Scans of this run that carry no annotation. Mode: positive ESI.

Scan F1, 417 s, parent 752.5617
x: [184.0726, 361.2723, 362.2755, 363.2801, 390.2773, 391.2773, 579.5323, 611.5370, 733.6160, 734.5666, 752.5533]
int: [99, 26, 41, 29, 21, 24, 35, 649, 662, 29, 1000]

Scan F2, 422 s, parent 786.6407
x: [86.0976, 125.0000, 184.0728, 184.8633, 184.9587, 185.0649, 185.1666, 186.9024, 502.3264, 524.3691, 603.5309, 784.0811]
int: [42, 98, 1000, 32, 81, 94, 76, 39, 35, 100, 41, 336]

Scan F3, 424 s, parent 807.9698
x: [184.0730, 341.3048, 625.5143, 627.5327, 749.5059, 768.5814, 786.5970, 787.6005, 788.6030]
int: [400, 52, 85, 578, 99, 1000, 245, 296, 68]

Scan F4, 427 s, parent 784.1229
x: [184.0730, 774.5980]
int: [1000, 758]

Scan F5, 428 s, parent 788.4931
x: [184.0727, 185.0757, 186.0773, 784.5818, 786.0779]
int: [1000, 355, 142, 50, 87]

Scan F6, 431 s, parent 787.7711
x: [124.9998, 184.0729, 184.9603, 185.0754, 785.0803]
int: [54, 1000, 53, 308, 175]

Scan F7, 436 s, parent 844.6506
x: [184.0730, 786.5994, 835.6020, 844.6440]
int: [129, 1000, 186, 260]

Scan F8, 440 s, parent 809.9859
x: [184.0737, 626.5211, 744.5881, 750.5093, 774.5993]
int: [990, 35, 61, 37, 1000]

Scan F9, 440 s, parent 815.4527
x: [184.0735, 185.0766, 186.0778, 812.6155]
int: [960, 145, 87, 1000]

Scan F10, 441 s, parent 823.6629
x: [184.0734, 185.0763, 812.6147, 814.6205, 815.6258]
int: [281, 46, 110, 41, 1000]

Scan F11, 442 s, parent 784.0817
x: [184.0729, 598.5522, 629.5486, 722.5413, 761.5861, 761.6343, 770.6027, 781.6147]
int: [412, 91, 47, 179, 83, 142, 1000, 732]

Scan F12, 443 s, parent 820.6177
x: [184.0731, 762.5995, 785.6493, 794.6044, 820.6194]
int: [316, 42, 50, 664, 1000]

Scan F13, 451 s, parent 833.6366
x: [184.0728, 650.5804, 762.5972, 774.5739, 833.6478]
int: [192, 117, 509, 187, 1000]

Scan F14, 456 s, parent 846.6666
x: [184.0733, 788.6161]
int: [150, 1000]

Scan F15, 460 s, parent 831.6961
x: [149.0229, 167.0332, 184.0730, 279.1583, 391.2829, 773.6432, 831.6919]
int: [95, 16, 324, 15, 63, 138, 1000]

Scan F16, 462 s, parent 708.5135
x: [439.2002, 495.2618, 551.3250, 607.3862, 663.4487, 680.4755, 685.4318, 708.5089]
int: [49, 227, 258, 350, 1000, 67, 134, 164]

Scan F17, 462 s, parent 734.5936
x: [184.0723, 439.2012, 495.2640, 551.3251, 607.3900, 663.4501, 680.4796, 685.4346, 708.5090]
int: [65, 48, 248, 279, 356, 1000, 53, 133, 213]

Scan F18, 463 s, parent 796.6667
x: [184.0729, 737.5615, 773.6474]
int: [736, 61, 1000]

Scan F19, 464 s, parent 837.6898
x: [184.0727, 799.6628]
int: [293, 1000]

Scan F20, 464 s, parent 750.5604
x: [88.1126, 184.0740, 370.3616, 580.5406, 721.5031, 721.5828, 750.5515]
int: [46, 68, 56, 132, 1000, 140, 193]

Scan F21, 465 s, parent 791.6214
x: [184.0733, 788.6153, 791.6245]
int: [391, 1000, 351]

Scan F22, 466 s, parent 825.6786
x: [184.0731, 639.5843, 763.5765, 814.6312, 822.6394, 825.6754]
int: [301, 39, 65, 156, 1000, 875]

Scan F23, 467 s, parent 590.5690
x: [59.0616, 133.0863, 133.1002, 151.0953, 195.1237, 216.9910, 391.3435, 449.3299, 590.5755]
int: [42, 191, 53, 34, 568, 81, 55, 931, 1000]

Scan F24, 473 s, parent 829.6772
x: [184.0721, 638.5823, 762.5732, 763.6088, 813.6823, 821.6470, 829.6741]
int: [63, 134, 208, 55, 383, 1000, 110]

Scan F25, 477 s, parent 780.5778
x: [184.0726, 361.2730, 420.3213, 607.5662, 639.5714, 748.6158, 780.5778]
int: [319, 101, 57, 303, 34, 1000, 667]

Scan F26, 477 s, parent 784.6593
x: [184.0729, 264.2676, 361.2733, 420.3228, 586.5918, 604.6022, 607.5638, 622.6098, 639.5670, 721.4760, 748.6171, 766.6537, 780.5763, 784.6590]
int: [604, 219, 118, 81, 103, 395, 197, 58, 69, 45, 726, 785, 1000, 384]

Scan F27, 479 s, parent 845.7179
x: [184.0731, 652.5963, 776.5906, 782.5624, 787.6031, 787.6672, 809.6519, 835.6639, 840.6435, 845.7195]
int: [412, 113, 252, 40, 95, 883, 75, 1000, 917, 178]

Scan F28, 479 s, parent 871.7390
x: [184.0732, 652.5963, 776.5907, 787.6661, 813.6830, 835.6628, 840.6465, 845.6325, 845.7161, 871.7334]
int: [395, 33, 96, 1000, 948, 434, 413, 81, 146, 142]

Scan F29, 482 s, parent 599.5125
x: [59.0628, 236.2356, 252.2697, 264.2677, 282.2787, 369.3505, 546.5565, 558.5602, 576.5692, 577.4606, 594.4843, 594.5814, 599.5125]
int: [98, 139, 32, 329, 51, 404, 33, 104, 1000, 57, 52, 214, 220]

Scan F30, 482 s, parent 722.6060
x: [135.1152, 161.1311, 301.2221, 319.2246, 339.2889, 367.3267, 369.3486, 603.5302, 638.5711, 638.6023, 669.5458, 669.5670, 687.5662, 722.6015]
int: [112, 65, 42, 109, 1000, 53, 914, 763, 457, 169, 95, 77, 100, 98]

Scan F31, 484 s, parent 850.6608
x: [184.0730, 790.6227, 813.6796, 839.6946, 848.6492, 850.6645]
int: [204, 19, 76, 119, 416, 1000]

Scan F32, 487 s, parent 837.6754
x: [184.0715, 355.0696, 359.0274, 361.0269, 429.0880, 431.0867, 652.5983, 653.5995, 654.6060, 684.1988, 686.1981, 777.5941, 778.5979, 837.6708]
int: [23, 13, 23, 10, 34, 19, 8, 20, 76, 187, 150, 25, 162, 1000]

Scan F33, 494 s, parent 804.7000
x: [184.0723, 185.0749, 186.0766, 369.3511, 391.2826, 422.3593, 477.4167, 478.3839, 551.5164, 584.5065, 589.4568, 589.5273, 625.5247, 804.6894]
int: [294, 134, 86, 370, 42, 43, 32, 55, 30, 54, 123, 277, 80, 1000]

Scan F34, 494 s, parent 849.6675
x: [184.0728, 185.0761, 369.3503, 589.5311, 790.6017, 804.6877, 816.6774, 849.6669]
int: [308, 42, 35, 56, 41, 278, 1000, 437]

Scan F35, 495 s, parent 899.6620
x: [184.0728, 850.6641, 876.6805, 899.6606]
int: [103, 67, 1000, 220]

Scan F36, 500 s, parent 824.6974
x: [184.0730, 640.5977, 641.6022, 764.5912, 765.5942, 801.6806, 822.0204]
int: [570, 369, 467, 678, 1000, 51, 56]

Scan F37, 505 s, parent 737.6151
x: [59.0630, 165.0547, 203.1057, 221.1165, 259.1685, 333.2027, 369.3504, 413.2647, 449.3356, 473.3977, 529.4606, 701.5472, 701.6225, 737.6158]
int: [135, 78, 61, 168, 283, 102, 88, 299, 75, 127, 1000, 845, 60, 600]

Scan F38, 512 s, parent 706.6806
x: [59.0623, 335.2182, 369.3505, 644.5913, 663.5689, 670.6053, 698.6051, 703.5615, 706.6776]
int: [37, 105, 342, 31, 42, 37, 249, 1000, 104]

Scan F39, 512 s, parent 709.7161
x: [335.2177, 369.3512, 644.5902, 663.5684, 680.5891, 698.6074, 703.5609, 706.5703, 706.6798, 709.7164]
int: [80, 321, 35, 50, 32, 271, 1000, 49, 186, 39]

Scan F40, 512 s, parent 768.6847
x: [88.1124, 369.3512, 644.5908, 663.5626, 698.6036, 703.5626, 706.5694, 706.6737, 726.5576, 726.6333, 768.6797]
int: [46, 281, 37, 34, 117, 591, 34, 107, 80, 1000, 118]

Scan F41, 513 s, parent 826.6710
x: [184.0724, 369.3500, 698.6096, 703.5599, 706.6817, 726.5458, 726.6380, 768.5842, 768.6833, 778.6040, 808.6976, 815.6995, 816.7048, 826.6644]
int: [314, 180, 114, 667, 114, 66, 929, 92, 198, 41, 52, 137, 39, 1000]

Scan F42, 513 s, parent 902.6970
x: [184.0726, 369.3504, 698.6059, 703.5645, 726.5504, 726.6372, 768.5835, 768.6843, 808.7005, 815.7010, 826.6639, 837.6791, 838.6835, 902.7010]
int: [381, 81, 87, 285, 42, 516, 54, 112, 45, 210, 909, 217, 42, 1000]

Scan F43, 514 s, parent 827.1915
x: [184.0732, 797.6840, 815.6977, 816.7000]
int: [617, 32, 1000, 38]

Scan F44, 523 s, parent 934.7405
x: [264.2674, 278.2842, 595.4692, 597.4846, 599.4998, 619.4703, 621.4880, 626.6224, 644.6317, 658.6094, 662.5438, 662.6406, 876.6765, 899.7099]
int: [93, 83, 53, 309, 349, 83, 42, 65, 627, 987, 78, 177, 79, 1000]

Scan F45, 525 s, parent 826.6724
x: [184.0722, 369.3509, 370.3524, 645.5568, 663.5686, 698.6034, 815.6937, 826.6654]
int: [143, 1000, 34, 61, 117, 341, 76, 642]

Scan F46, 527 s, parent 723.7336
x: [333.2022, 369.3508, 370.3534, 579.5320, 618.6163, 636.6246, 694.6768, 701.5456, 723.7288]
int: [106, 182, 185, 84, 220, 56, 38, 1000, 33]

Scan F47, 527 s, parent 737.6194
x: [59.0633, 369.3502, 370.3534, 618.6158, 701.5406, 724.6177, 726.5504, 726.6350, 737.6152]
int: [209, 162, 57, 39, 190, 373, 60, 903, 1000]

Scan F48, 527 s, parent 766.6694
x: [88.1131, 369.3497, 370.3563, 701.5444, 724.6160, 726.5371, 726.6340, 737.6138, 766.6660]
int: [183, 83, 34, 129, 228, 41, 589, 1000, 574]

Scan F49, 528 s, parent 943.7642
x: [184.0729, 878.6953, 943.7521]
int: [115, 1000, 120]

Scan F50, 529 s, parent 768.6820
x: [88.1127, 335.2191, 645.4451, 703.5605, 739.6302, 768.6794]
int: [110, 54, 35, 1000, 743, 540]

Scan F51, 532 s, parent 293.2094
x: [121.0636, 149.0222, 177.0060, 177.0428, 191.0713, 195.0177, 195.0534, 219.0537, 219.0934, 237.0662, 237.1001, 279.0909, 279.1103, 293.2093]
int: [204, 790, 449, 514, 128, 1000, 464, 619, 219, 495, 399, 533, 294, 988]

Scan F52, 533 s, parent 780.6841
x: [264.2685, 293.2095, 311.2216, 369.3514, 607.5619, 614.6194, 632.6341, 633.6382, 650.6442, 679.5695, 696.5934, 705.4991, 722.6076, 780.6797]
int: [31, 54, 54, 1000, 99, 39, 277, 33, 74, 76, 62, 57, 113, 89]

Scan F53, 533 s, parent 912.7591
x: [184.0726, 595.4670, 597.4851, 599.5009, 877.7271, 891.7030, 904.7149, 912.7547]
int: [40, 41, 103, 52, 1000, 506, 508, 774]

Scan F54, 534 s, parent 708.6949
x: [59.0629, 252.2680, 264.2678, 282.2815, 478.3884, 602.6240, 614.6203, 632.5812, 632.6292, 708.6973]
int: [361, 61, 574, 82, 101, 36, 59, 36, 1000, 675]

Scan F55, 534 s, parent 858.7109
x: [252.2707, 264.2677, 282.2791, 478.3899, 614.6247, 632.6321, 708.6967, 823.6841, 841.6857, 858.7078]
int: [48, 429, 55, 72, 81, 1000, 870, 41, 108, 110]

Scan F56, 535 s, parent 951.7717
x: [851.7069, 917.7170, 925.7509, 951.7690]
int: [52, 1000, 369, 415]

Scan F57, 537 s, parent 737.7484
x: [88.1132, 632.6307, 647.4559, 672.6251, 737.7467]
int: [126, 55, 63, 1000, 351]

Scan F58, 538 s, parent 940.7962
x: [575.5002, 597.4823, 599.5018, 601.5173, 621.4843, 758.5684, 853.6876, 854.6928, 877.7279, 878.6987, 901.7238, 905.7469, 936.7522, 940.7891]
int: [39, 43, 302, 152, 70, 54, 35, 310, 134, 50, 814, 103, 1000, 904]

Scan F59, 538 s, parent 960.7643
x: [599.5009, 601.5181, 621.4850, 623.5007, 625.5157, 854.6967, 877.7236, 901.7242, 905.7463, 925.7248, 936.7518, 940.6972, 940.7888, 960.7562]
int: [149, 40, 67, 109, 72, 77, 127, 235, 92, 353, 302, 136, 706, 1000]

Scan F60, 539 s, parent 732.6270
x: [341.2085, 369.3510, 632.6298, 669.5590, 709.5513, 709.6996, 732.6269]
int: [74, 163, 78, 80, 1000, 57, 262]

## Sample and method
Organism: Homo sapiens
Sample: material: plasma
Title: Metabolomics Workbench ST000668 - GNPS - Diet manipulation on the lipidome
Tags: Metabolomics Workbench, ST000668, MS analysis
